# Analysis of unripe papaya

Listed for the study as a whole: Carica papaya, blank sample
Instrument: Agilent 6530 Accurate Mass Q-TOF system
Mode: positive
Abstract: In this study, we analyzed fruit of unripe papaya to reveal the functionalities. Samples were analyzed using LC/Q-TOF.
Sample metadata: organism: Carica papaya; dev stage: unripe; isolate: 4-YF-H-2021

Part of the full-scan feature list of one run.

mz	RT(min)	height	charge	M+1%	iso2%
274.274	29.32	1.2e3	-	-	-
185.098	29.33	1.2e3	-	-	-
230.245	29.34	1.2e3	-	-	-
199.169	29.39	1.3e3	-	-	-
158.967	29.40	1.8e3	-	-	-
694.141	29.40	1.5e3	-	-	-
158.082	29.41	1.3e3	-	-	-
221.119	29.42	2.2e3	-	-	-
158.081	29.46	1.5e3	-	-	-
105.034	29.47	1.3e3	-	-	-
185.095	29.51	1.4e3	-	-	-
59.059	29.51	1.7e3	-	-	-
200.202	29.52	2.8e3	-	-	-
200.198	29.54	2.1e3	-	-	-
163.131	29.54	1.7e3	-	-	-
182.969	29.55	1.2e3	-	-	-
332.342	29.56	2.3e3	-	-	-
274.275	29.57	1.1e3	-	-	-
924.015	29.59	2.2e3	-	-	-
130.159	29.59	1.8e3	-	-	-
572.435	29.60	1.2e3	-	-	-
158.153	29.62	1.3e3	-	-	-
182.971	29.63	1.2e3	-	-	-
694.137	29.64	1.4e3	-	-	-
185.097	29.64	1.2e3	-	-	-
228.195	29.65	1.5e3	-	-	-
528.410	29.69	1.3e3	-	-	-
182.968	29.70	1.3e3	-	-	-
185.097	29.71	1.2e3	-	-	-
287.314	29.72	2.7e3	-	-	-
408.307	29.72	1.2e3	-	-	-
694.141	29.73	1.4e3	-	-	-
158.965	29.74	1.4e3	-	-	-
163.131	29.77	1.7e3	-	-	-
484.382	29.77	1.5e3	-	-	-
158.967	29.78	1.6e3	-	-	-
408.312	29.80	1.2e3	-	-	-
219.195	29.80	1.9e3	-	-	-
185.100	29.80	1.3e3	-	-	-
314.283	29.83	1.8e3	-	-	-
158.080	29.84	1.4e3	-	-	-
289.141	29.84	1.3e3	-	-	-
484.383	29.84	1.5e3	-	-	-
182.972	29.84	1.2e3	-	-	-
158.152	29.86	1.3e3	-	-	-
197.098	29.87	1.3e3	-	-	-
284.186	29.87	1.9e3	-	-	-
197.095	29.87	1.8e3	-	-	-
185.096	29.88	1.8e3	-	-	-
268.160	29.88	1.3e3	-	-	-
572.436	29.89	1.2e3	-	-	-
405.303	29.89	1.7e3	-	-	-
182.968	29.90	1.4e3	-	-	-
924.015	29.90	2.0e3	-	-	-
415.212	29.90	1.2e3	-	-	-
924.023	29.91	1.5e3	-	-	-
182.969	29.95	1.5e3	-	-	-
694.142	29.96	1.3e3	-	-	-
748.540	29.97	2.6e3	1	42	-
396.331	29.97	1.5e3	-	-	-
158.081	29.98	1.3e3	-	-	-
158.970	29.99	1.6e3	-	-	-
352.305	29.99	1.1e3	-	-	-
484.387	30.02	1.2e3	-	-	-
228.195	30.03	1.8e3	-	-	-
182.968	30.04	1.2e3	-	-	-
185.092	30.06	1.8e3	-	-	-
247.229	30.06	1.3e3	-	-	-
239.132	30.07	2.5e3	-	-	-
230.247	30.10	1.6e3	-	-	-
97.968	30.13	1.3e3	-	-	-
274.273	30.13	1.2e3	-	-	-
352.306	30.14	1.1e3	-	-	-
185.095	30.15	1.2e3	-	-	-
158.966	30.16	1.6e3	-	-	-
230.247	30.17	1.2e3	-	-	-
182.969	30.18	1.5e3	-	-	-
748.037	30.21	1.1e3	-	-	-
924.014	30.21	2.2e3	-	-	-
229.143	30.21	2.0e3	-	-	-
344.314	30.22	1.9e3	-	-	-
572.432	30.22	1.6e3	-	-	-
239.129	30.22	2.9e3	-	-	-
182.964	30.23	1.3e3	-	-	-
185.099	30.23	1.3e3	-	-	-
185.096	30.24	1.5e3	-	-	-
239.128	30.25	2.7e3	-	-	-
158.968	30.26	1.6e3	-	-	-
261.107	30.26	3.0e3	-	-	-
182.969	30.26	1.2e3	-	-	-
163.131	30.26	1.6e3	-	-	-
924.016	30.28	1.7e3	-	-	-
694.143	30.29	1.5e3	-	-	-
599.434	30.29	1.4e3	-	-	-
308.278	30.30	1.2e3	-	-	-
674.503	30.32	1.2e3	-	-	-
185.098	30.32	1.4e3	-	-	-
199.169	30.33	1.1e3	-	-	-
924.008	30.36	2.0e3	-	-	-
185.093	30.38	1.5e3	-	-	-
555.409	30.40	1.7e3	-	-	-
228.194	30.41	1.5e3	-	-	-
694.142	30.43	1.3e3	-	-	-
748.035	30.45	1.2e3	-	-	-
630.476	30.46	1.5e3	-	-	-
230.247	30.46	1.4e3	-	-	-
207.174	30.47	2.7e3	-	-	-
239.130	30.48	2.3e3	-	-	-
440.361	30.48	1.6e3	-	-	-
226.215	30.49	1.5e3	-	-	-
239.128	30.49	2.9e3	-	-	-
182.966	30.50	1.5e3	-	-	-
163.130	30.51	1.6e3	-	-	-
274.272	30.52	1.4e3	-	-	-
511.383	30.54	2.4e3	-	-	-
357.353	30.54	1.9e3	-	-	-
586.451	30.54	1.9e3	-	-	-
185.092	30.54	1.5e3	-	-	-
158.966	30.55	1.2e3	-	-	-
402.358	30.57	2.6e3	-	-	-
228.195	30.58	1.8e3	-	-	-
158.153	30.58	1.2e3	-	-	-
158.967	30.59	1.4e3	-	-	-
352.304	30.60	1.5e3	-	-	-
274.272	30.61	1.2e3	-	-	-
279.232	30.62	2.4e3	-	-	-
185.094	30.62	1.8e3	-	-	-
308.277	30.64	1.2e3	-	-	-
467.357	30.64	2.8e3	1	29	-
274.274	30.66	1.2e3	-	-	-
130.159	30.68	1.9e3	-	-	-
748.037	30.68	1.2e3	-	-	-
163.131	30.69	1.7e3	-	-	-
542.425	30.70	2.4e3	-	-	-
182.966	30.70	1.5e3	-	-	-
352.304	30.71	1.5e3	-	-	-
442.368	30.73	1.4e3	-	-	-
424.330	30.75	1.3e3	-	-	-
274.274	30.76	1.2e3	-	-	-
424.337	30.76	2.0e3	-	-	-
228.197	30.77	1.3e3	-	-	-
454.373	30.79	1.5e3	-	-	-
182.966	30.80	1.7e3	-	-	-
185.096	30.80	1.6e3	-	-	-
660.488	30.80	1.5e3	-	-	-
408.305	30.80	1.2e3	-	-	-
308.277	30.81	1.2e3	-	-	-
239.132	30.82	2.6e3	-	-	-
231.197	30.82	1.2e3	-	-	-
102.090	30.82	1.2e3	-	-	-
289.195	30.84	1.3e3	-	-	-
380.310	30.85	1.6e3	-	-	-
239.130	30.85	2.8e3	-	-	-
410.345	30.87	1.2e3	-	-	-
218.210	30.87	1.2e3	-	-	-
498.399	30.87	2.9e3	1	28	-
401.288	30.87	1.7e3	-	-	-
158.154	30.87	1.1e3	-	-	-
274.275	30.89	1.3e3	-	-	-
586.451	30.89	1.2e3	-	-	-
291.250	30.90	1.9e3	-	-	-
328.081	30.90	1.8e3	-	-	-
158.152	30.90	1.3e3	-	-	-
924.015	30.92	2.0e3	-	-	-
193.144	30.92	1.2e3	-	-	-
239.129	30.93	3.0e3	-	-	-
357.260	30.93	1.7e3	-	-	-
410.344	30.94	1.6e3	-	-	-
336.285	30.97	3.0e3	-	-	-
309.282	30.99	2.7e3	-	-	-
660.484	30.99	1.3e3	-	-	-
327.077	31.01	2.1e3	-	-	-
313.236	31.01	1.8e3	-	-	-
694.141	31.02	1.3e3	-	-	-
397.335	31.03	1.7e3	-	-	-
454.372	31.04	2.9e3	-	-	-
408.309	31.04	1.2e3	-	-	-
182.966	31.04	1.2e3	-	-	-
248.229	31.05	2.3e3	-	-	-
274.274	31.05	1.4e3	-	-	-
269.209	31.07	2.8e3	-	-	-
107.071	31.07	1.3e3	-	-	-
163.130	31.08	1.6e3	-	-	-
542.425	31.10	1.4e3	-	-	-
158.153	31.10	1.3e3	-	-	-
485.385	31.10	1.2e3	-	-	-
185.095	31.12	1.8e3	-	-	-
441.360	31.14	1.2e3	-	-	-
408.309	31.14	1.3e3	-	-	-
193.149	31.15	1.2e3	-	-	-
372.346	31.17	1.4e3	-	-	-
158.966	31.18	1.3e3	-	-	-
228.196	31.18	1.9e3	-	-	-
542.423	31.19	1.4e3	-	-	-
660.493	31.19	1.2e3	-	-	-
230.247	31.21	1.6e3	-	-	-
163.131	31.22	1.8e3	-	-	-
182.964	31.22	1.4e3	-	-	-
274.273	31.23	1.2e3	-	-	-
228.197	31.24	1.5e3	-	-	-
